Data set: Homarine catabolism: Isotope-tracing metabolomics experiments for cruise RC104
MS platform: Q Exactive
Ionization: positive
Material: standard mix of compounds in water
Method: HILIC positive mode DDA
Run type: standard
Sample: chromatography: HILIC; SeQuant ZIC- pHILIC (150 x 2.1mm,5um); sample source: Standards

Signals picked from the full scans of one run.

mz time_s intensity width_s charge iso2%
136.0215 460 1.6e4 25 - -
111.0555 460 1.5e4 19 - -
148.9574 461 3.2e4 8 - -
304.2115 461 2.7e4 16 - -
235.0902 461 2.5e4 18 - -
177.0545 461 2.2e4 33 - -
145.9854 461 2.2e4 25 - -
162.9843 461 1.5e4 40 - -
212.0201 461 1.5e4 15 - -
279.1588 461 1.4e4 19 - -
178.3888 462 3.0e4 12 - -
322.1856 462 2.7e4 16 - -
167.0495 462 1.8e4 18 - -
243.2065 462 1.7e4 137 - -
110.0715 462 1.6e4 17 - -
91.0547 462 1.2e4 20 - -
104.9683 463 3.0e4 19 - -
75.0559 463 2.8e4 16 - -
106.9476 463 2.7e4 11 - -
199.1803 463 2.4e4 15 - -
88.1126 463 1.3e4 55 - -
143.9788 465 2.9e4 21 - -
106.0528 465 2.4e4 19 - -
112.0872 465 1.6e4 54 - -
108.9268 466 2.7e4 18 - -
60.0579 466 2.4e4 5 - -
209.0519 466 2.3e4 23 - -
90.9164 466 2.0e4 15 - -
135.0149 466 2.0e4 9 - -
147.9737 466 1.8e4 20 - -
111.0394 467 4.0e4 9 - -
204.1757 467 4.0e4 13 - -
178.8775 467 3.5e4 18 - -
149.9530 467 3.0e4 16 - -
158.9860 467 2.5e4 24 - -
329.2794 467 2.5e4 14 - -
203.9687 467 2.3e4 15 - -
208.0929 467 1.6e4 5 - -
158.0965 467 1.4e4 19 - -
204.0685 468 3.9e4 10 - -
340.2673 468 3.5e4 95 - -
178.8795 468 3.3e4 15 - -
144.9274 468 2.3e4 12 - -
206.1231 468 1.9e4 20 - -
165.0636 468 1.8e4 19 - -
112.0508 468 1.8e4 42 - -
215.0890 468 1.7e4 38 - -
95.0490 468 1.5e4 13 - -
240.1423 469 2.1e4 34 - -
78.9563 469 1.4e4 22 - -
62.9824 470 3.9e4 50 - -
86.0323 470 3.8e4 22 - -
207.0614 470 3.5e4 48 - -
178.9610 470 3.1e4 13 - -
101.0713 470 1.9e4 21 - -
107.0607 470 1.8e4 13 - -
206.0274 470 1.8e4 14 - -
285.1998 470 1.8e4 43 - -
134.0964 470 1.3e4 31 - -
273.2532 472 1.8e4 45 - -
166.0499 472 1.3e4 11 - -
69.0454 474 3.8e4 48 - -
126.0550 474 3.4e4 18 - -
198.1277 474 2.4e4 19 - -
193.1334 474 1.7e4 9 - -
115.5572 474 1.7e4 32 - -
102.1281 474 1.7e4 7 - -
100.1124 476 3.9e4 34 - -
162.1123 476 1.3e4 25 - -
357.1877 477 3.0e4 26 - -
274.2737 477 2.0e4 14 - -
315.1432 477 1.7e4 24 - -
125.0710 477 1.6e4 55 - -
142.1226 477 1.3e4 36 - -
98.0717 477 1.3e4 131 - -
328.1440 477 1.2e4 19 - -
83.2570 477 9.5e3 14 - -
332.0961 478 3.9e4 27 - -
330.1405 478 3.5e4 18 - -
372.1510 478 3.4e4 23 - -
271.0922 478 2.2e4 15 - -
66.0345 478 1.9e4 43 - -
96.0448 478 1.7e4 17 - -
204.1591 478 1.7e4 8 - -
197.0394 478 1.1e4 8 - -
225.9822 480 3.9e4 17 - -
207.0725 480 3.7e4 20 - -
313.0516 480 1.6e4 22 - -
149.0134 480 1.5e4 127 - -
116.1072 480 1.4e4 25 - -
213.0943 480 1.4e4 20 - -
217.0890 480 1.4e4 18 - -
109.1015 480 1.1e4 29 - -
182.1175 480 9.1e3 33 - -
82.8656 480 8.9e3 14 - -
559.1504 481 2.5e4 20 - -
124.8974 481 1.3e4 19 - -
94.0405 481 1.3e4 14 - -
136.6320 481 1.2e4 12 - -
436.3418 481 1.0e4 25 - -
140.9971 481 9.9e3 9 - -
73.5324 482 3.7e4 26 - -
119.0354 482 3.4e4 18 - -
323.2161 482 1.3e4 8 - -
116.1266 482 1.3e4 27 - -
226.9461 482 1.2e4 10 - -
373.0615 482 9.5e3 13 - -
180.1017 482 9.2e3 9 - -
227.9801 483 3.7e4 14 - -
250.1283 483 3.4e4 33 - -
342.1768 483 2.5e4 14 - -
178.0721 483 1.7e4 21 - -
126.8953 483 1.6e4 17 - -
106.0529 485 2.6e4 95 - -
141.1133 485 2.3e4 32 - -
372.0761 485 1.8e4 17 - -
144.0654 485 1.4e4 20 - -
290.2687 485 1.4e4 57 - -
256.1654 485 1.3e4 43 - -
68.0502 485 1.2e4 60 - -
536.1652 485 1.2e4 22 - -
212.0739 485 1.0e4 21 - -
336.3257 485 9.1e3 14 - -
270.0850 486 4.0e4 16 - -
222.0970 486 2.6e4 30 - -
165.0637 486 1.9e4 8 - -
159.0277 486 1.8e4 24 - -
153.0506 486 1.3e4 18 - -
95.0860 486 8.7e3 12 - -
137.0560 487 2.0e4 8 - -
407.1308 487 1.6e4 10 - -
83.0558 487 1.5e4 11 - -
166.0498 487 1.3e4 29 - -
63.0641 487 1.0e4 24 - -
193.1335 487 1.0e4 16 - -
137.4612 487 9.2e3 9 - -
610.1833 487 8.2e3 8 - -
138.6271 489 3.5e4 14 - -
139.0805 489 3.1e4 14 - -
139.1366 489 2.5e4 9 - -
138.9642 489 1.9e4 13 - -
89.0714 489 1.4e4 41 - -
199.1804 489 1.2e4 58 - -
84.0579 490 3.6e4 13 - -
180.0766 490 3.4e4 18 - -
60.0579 490 1.7e4 13 - -
94.0528 490 1.6e4 19 - -
148.0966 490 1.5e4 14 - -
129.1023 490 1.0e4 33 - -
137.1073 490 8.6e3 43 - -
492.3234 491 1.4e4 66 - -
134.0712 491 1.4e4 21 - -
104.0372 491 1.3e4 24 - -
138.0272 491 1.3e4 37 - -
245.0953 491 1.3e4 34 - -
143.1541 491 8.8e3 21 - -
236.0738 491 8.4e3 12 - -
150.0913 491 8.3e3 21 - -
131.1179 493 1.6e4 59 - -
60.0581 494 1.7e4 15 - -
322.1130 494 1.1e4 19 - -
122.0368 494 9.9e3 12 - -
151.0964 494 8.9e3 30 - -
65.0267 494 8.5e3 18 - -
243.0725 495 2.9e4 11 - -
196.0968 495 2.8e4 16 - -
350.1442 495 2.4e4 19 - -
136.0216 495 1.3e4 53 - -
158.0811 495 1.2e4 26 - -
161.9988 495 1.0e4 37 - -
147.9836 495 9.3e3 44 - -
341.1249 495 8.5e3 13 - -
198.0172 495 8.1e3 12 - -
176.1433 495 7.6e3 21 - -
94.0485 497 2.7e4 14 - -
186.9439 497 2.5e4 34 - -
157.1699 497 1.6e4 86 - -
139.0246 497 1.4e4 11 - -
110.0603 497 8.0e3 23 - -
139.0279 498 1.6e4 13 - -
279.1589 498 1.5e4 33 - -
224.1644 498 1.1e4 24 - -
396.3943 498 9.9e3 20 - -
202.9178 499 1.1e4 16 - -
158.1539 499 9.9e3 34 - -
338.1441 501 1.0e4 21 - -
213.0945 501 9.5e3 13 - -
129.1387 502 1.2e4 52 - -
122.9699 502 8.3e3 19 - -
155.1178 502 7.7e3 19 - -
139.0823 503 7.7e3 16 - -
366.1756 505 3.4e4 21 - -
185.0770 505 1.9e4 47 - -
195.9743 505 1.2e4 46 - -
137.6366 505 1.1e4 10 - -
138.4751 505 1.0e4 10 - -
153.0505 505 9.1e3 37 - -
315.3004 505 9.1e3 14 - -
168.0254 505 9.0e3 42 - -
126.0775 505 7.7e3 25 - -
